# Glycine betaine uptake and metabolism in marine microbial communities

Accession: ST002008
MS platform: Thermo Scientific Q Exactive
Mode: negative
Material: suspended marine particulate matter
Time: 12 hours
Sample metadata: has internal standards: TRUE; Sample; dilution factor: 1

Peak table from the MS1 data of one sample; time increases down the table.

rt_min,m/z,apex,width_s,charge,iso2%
1.85,110.0347,6.1e5,8,-,-
1.85,95.0238,6.0e5,4,-,-
1.85,150.0663,5.9e5,5,-,-
1.85,124.0505,4.7e5,8,-,-
1.85,162.0664,3.5e5,9,-,-
1.85,99.0188,3.5e5,6,-,-
1.85,173.0825,3.3e5,4,-,-
1.85,108.0555,3.0e5,9,-,-
1.85,123.0665,2.7e5,12,-,-
1.85,67.0289,2.7e5,20,-,-
1.85,93.0082,2.4e5,13,-,-
1.85,165.0774,2.0e5,19,-,-
1.85,213.0726,1.7e5,7,-,-
1.85,96.0079,1.5e5,13,-,-
1.85,111.0188,1.2e5,7,-,-
1.86,82.0286,6.6e5,5,-,-
1.86,134.0349,5.3e5,18,-,-
1.86,207.1055,2.8e5,7,-,-
1.86,221.1545,1.5e5,7,-,-
1.86,137.0346,1.4e5,10,-,-
1.88,61.0174,5.4e5,12,-,-
1.88,61.0270,3.0e5,12,-,-
1.90,243.1600,5.1e5,6,-,-
1.90,201.1490,3.0e5,7,-,-
1.91,187.1333,5.3e5,10,-,-
1.91,299.2016,2.4e5,8,-,-
1.91,401.0876,2.3e5,7,-,-
1.91,72.9919,1.1e5,8,-,-
1.91,117.0909,1.0e5,11,-,-
1.94,185.1540,7.9e5,7,-,-
1.94,60.9785,2.1e5,7,-,-
1.94,625.2750,2.0e5,5,-,-
1.94,162.9590,1.1e5,5,-,-
1.96,171.0667,1.0e6,6,-,-
1.96,163.0615,7.9e5,5,-,-
1.96,118.0399,6.6e5,5,-,-
1.96,186.0778,6.3e5,5,-,-
1.96,61.0047,2.9e5,25,-,-
1.96,581.2489,1.9e5,7,-,-
1.96,173.0459,1.5e5,8,-,-
